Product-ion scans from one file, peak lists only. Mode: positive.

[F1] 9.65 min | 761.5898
184.0734 (1000) | 185.0772 (75)

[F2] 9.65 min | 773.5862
184.0733 (1000) | 185.0770 (92) | 342.3086 (69) | 343.3091 (32) | 631.5562 (63) |
632.5594 (167)

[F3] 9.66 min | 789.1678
184.0733 (1000) | 185.0767 (46)

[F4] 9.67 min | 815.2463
184.0734 (1000) | 185.0769 (55)

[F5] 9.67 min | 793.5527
59.9901 (46) | 100.1115 (39) | 120.9664 (87) | 164.0085 (398) | 184.0735 (1000) |
185.0773 (305) | 186.0779 (411) | 187.0812 (56) | 387.4085 (54) | 450.8182 (51) |
499.3582 (55) | 541.8226 (55) | 651.5354 (56) | 652.5345 (573) | 750.5101 (91) |
751.3120 (55) | 790.3029 (67) | 793.5505 (79)

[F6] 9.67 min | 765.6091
102.1279 (133) | 176.2117 (50) | 184.0732 (1000) | 185.0772 (441) | 186.0780 (298)

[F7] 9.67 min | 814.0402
184.0734 (1000)

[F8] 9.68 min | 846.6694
184.0734 (1000) | 661.6028 (66) | 788.6202 (127)

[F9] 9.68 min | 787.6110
184.0734 (1000)

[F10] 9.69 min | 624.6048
59.0607 (1000)

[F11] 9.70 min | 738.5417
75.0933 (196) | 120.9663 (284) | 136.1271 (230) | 164.0083 (1000) | 205.1847 (216) |
687.9567 (220) | 695.4910 (802) | 738.5342 (473)

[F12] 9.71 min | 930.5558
82.1081 (66) | 86.0966 (89) | 125.8330 (80) | 146.9820 (281) | 176.7948 (63) |
218.0126 (74) | 388.6664 (80) | 582.6833 (76) | 605.5527 (85) | 627.5325 (596) |
751.5252 (727) | 810.6011 (1000)

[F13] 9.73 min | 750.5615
88.1121 (1000)

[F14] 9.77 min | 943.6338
280.0181 (29) | 302.1555 (32) | 341.6638 (31) | 395.2932 (32) | 659.3533 (66) |
943.6324 (1000)

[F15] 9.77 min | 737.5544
74.0966 (135) | 103.0837 (76) | 104.9274 (79) | 121.1126 (107) | 144.0260 (105) |
184.0746 (104) | 201.8493 (92) | 222.9856 (94) | 239.0468 (88) | 250.0026 (93) |
284.9579 (97) | 399.1257 (97) | 572.1174 (103) | 737.5546 (1000)

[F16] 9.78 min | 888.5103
723.4634 (31) | 790.3994 (42) | 790.5344 (1000)

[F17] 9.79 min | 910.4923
131.9920 (42) | 201.7897 (38) | 209.2290 (41) | 290.2753 (44) | 790.5339 (1000) |
910.4803 (79)

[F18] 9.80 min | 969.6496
133.8233 (50) | 178.1947 (63) | 261.9779 (63) | 353.8473 (51) | 357.8361 (51) |
901.0197 (95) | 934.1800 (58) | 969.6457 (1000)

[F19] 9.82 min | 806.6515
59.0607 (382) | 184.0728 (452) | 262.2537 (1000) | 264.2672 (223) | 345.9745 (214) |
575.1146 (194) | 607.5551 (322) | 626.5823 (611)

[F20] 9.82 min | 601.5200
51.0420 (144) | 89.0597 (240) | 109.0249 (155) | 133.0859 (312) | 177.1117 (155) |
301.3061 (138) | 301.3473 (156) | 385.2391 (135) | 541.4906 (164) | 543.6370 (141) |
601.5192 (1000)

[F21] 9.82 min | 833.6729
63.0517 (42) | 88.1121 (312) | 197.1782 (51) | 210.0614 (50) | 327.9150 (56) |
357.9071 (52) | 360.1657 (45) | 376.9356 (45) | 596.0922 (59) | 605.5497 (1000) |
709.0839 (51)

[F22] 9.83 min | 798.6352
146.9821 (48) | 184.0734 (1000)

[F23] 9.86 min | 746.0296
95.0855 (41) | 97.1012 (36) | 109.1013 (31) | 265.2524 (47) | 605.5504 (1000)

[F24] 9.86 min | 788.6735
184.0733 (1000)

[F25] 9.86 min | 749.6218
57.0702 (31) | 71.0857 (30) | 81.0699 (34) | 83.0856 (35) | 95.0855 (47) |
184.0733 (204) | 606.5537 (225) | 607.5568 (221) | 608.5596 (1000)

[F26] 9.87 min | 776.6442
59.0607 (145) | 184.0734 (1000)

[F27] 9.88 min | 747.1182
57.0702 (32) | 71.0856 (37) | 81.0700 (43) | 83.0856 (48) | 95.0856 (68) |
97.1012 (49) | 109.1013 (45) | 111.1168 (30) | 265.2522 (62) | 267.2682 (36) |
605.5505 (1000) | 606.5538 (569)

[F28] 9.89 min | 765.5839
102.1277 (134) | 180.9769 (22) | 184.0741 (104) | 188.1582 (18) | 262.2523 (170) |
263.2579 (113) | 503.9595 (20) | 765.5844 (1000)

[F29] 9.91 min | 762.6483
184.0734 (1000) | 185.0768 (75) | 313.2738 (110) | 537.5246 (56)

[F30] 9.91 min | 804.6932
88.0760 (48) | 88.1122 (705) | 184.0734 (1000) | 185.0772 (241) | 186.0777 (81)

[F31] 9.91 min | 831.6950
184.0734 (1000)

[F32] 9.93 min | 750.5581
88.1122 (1000) | 184.0734 (117)

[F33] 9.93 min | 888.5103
299.9974 (31) | 456.0020 (31) | 636.1365 (32) | 790.5337 (1000)

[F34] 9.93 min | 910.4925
138.0921 (39) | 183.1989 (32) | 255.1117 (44) | 287.3060 (36) | 329.7660 (36) |
405.8979 (38) | 705.7974 (43) | 790.5337 (1000) | 875.2058 (43)

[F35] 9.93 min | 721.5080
59.0607 (1000) | 117.8786 (58) | 123.1092 (63) | 184.0733 (794) | 252.8342 (65) |
539.5641 (58) | 606.5516 (225) | 675.6633 (61)

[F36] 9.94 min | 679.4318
54.9501 (30) | 74.0888 (37) | 83.0720 (37) | 83.9180 (39) | 267.7442 (41) |
311.2745 (54) | 340.7193 (43) | 407.0538 (43) | 455.1868 (63) | 468.4662 (40) |
511.2429 (1000) | 567.2979 (77)

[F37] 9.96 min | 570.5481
71.0856 (107) | 83.0856 (74) | 95.0855 (146) | 109.1012 (87) | 113.1316 (75) |
133.0858 (94) | 137.1327 (80) | 152.1649 (60) | 207.9018 (92) | 388.0866 (74) |
394.7222 (72) | 461.6870 (76) | 570.5479 (1000)

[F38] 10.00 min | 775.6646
184.0734 (1000) | 185.0769 (177) | 186.0780 (56)

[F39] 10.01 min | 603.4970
50.7272 (26) | 60.2781 (30) | 79.7100 (32) | 91.3747 (233) | 123.2676 (36) |
155.8816 (42) | 173.5511 (45) | 273.5891 (37) | 406.8087 (48) | 603.4950 (1000)

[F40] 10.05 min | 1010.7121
137.1629 (29) | 430.8640 (33) | 706.1337 (36) | 848.6594 (66) | 1010.7104 (1000)

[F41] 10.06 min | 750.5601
88.1122 (417) | 184.0734 (1000) | 185.0770 (255) | 186.0777 (77)

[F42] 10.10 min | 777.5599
61.8907 (40) | 164.0085 (94) | 184.0733 (1000) | 185.0766 (200) | 186.0781 (62) |
313.2715 (93) | 314.2776 (50) | 341.3044 (66) | 342.3093 (74) | 580.5329 (97) |
734.5123 (72)

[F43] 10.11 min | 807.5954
87.9209 (34) | 184.0735 (42) | 200.1389 (37) | 442.7108 (42) | 497.3069 (144) |
715.4836 (41) | 807.5974 (1000)

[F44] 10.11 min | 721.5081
59.0608 (1000) | 67.0554 (69) | 87.9906 (78) | 116.0529 (81) | 117.8960 (72) |
184.0732 (650) | 235.1781 (93) | 513.6049 (89) | 606.5459 (134) | 628.5595 (98)

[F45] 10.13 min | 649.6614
87.0827 (94) | 104.0233 (90) | 120.0085 (85) | 126.8959 (109) | 166.1235 (145) |
184.1329 (220) | 225.7545 (112) | 229.8959 (116) | 340.0359 (103) | 394.1657 (103) |
400.0388 (113) | 649.6606 (1000)

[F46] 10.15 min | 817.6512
59.0607 (491) | 184.0735 (1000) | 185.0764 (59) | 541.4964 (30)

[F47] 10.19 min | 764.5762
102.1278 (1000) | 142.8710 (41) | 184.0733 (181) | 197.7819 (46) | 317.9887 (47) |
391.7095 (54) | 468.9863 (44)

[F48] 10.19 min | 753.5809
88.0823 (45) | 88.1124 (61) | 116.8837 (49) | 119.9434 (46) | 120.9662 (76) |
164.0084 (263) | 184.0738 (65) | 247.8591 (62) | 270.9715 (58) | 540.4183 (55) |
576.3306 (59) | 589.5717 (58) | 710.5192 (80) | 753.5833 (1000)

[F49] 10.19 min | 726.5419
75.9233 (86) | 80.0689 (108) | 120.9663 (252) | 164.0083 (704) | 307.2986 (147) |
671.3578 (134) | 683.5037 (1000) | 726.5341 (675)

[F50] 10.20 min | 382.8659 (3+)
142.9480 (88) | 164.9301 (636) | 244.8965 (51) | 262.9072 (181) | 266.8781 (389) |
284.8888 (1000) | 364.8560 (46)

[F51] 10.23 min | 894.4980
117.9423 (55) | 144.9847 (54) | 221.0404 (55) | 329.0280 (67) | 644.7080 (57) |
742.2055 (62) | 774.5379 (1000) | 795.7703 (63) | 853.0636 (60)

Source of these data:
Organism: Homo sapiens
MS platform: Thermo Q Exactive Orbitrap
Strain: 22Rv1
Extract: butanol-methanol 1:1
Material: prostate cancer cells
Genotype: THEM6 knockout 1 (CRISPR)
Run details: condition: 22rv1_T6_KO1; chromatography: Reversed phase; Acquity CSH C18 (100 x 2.1mm, 1.7um)
Title: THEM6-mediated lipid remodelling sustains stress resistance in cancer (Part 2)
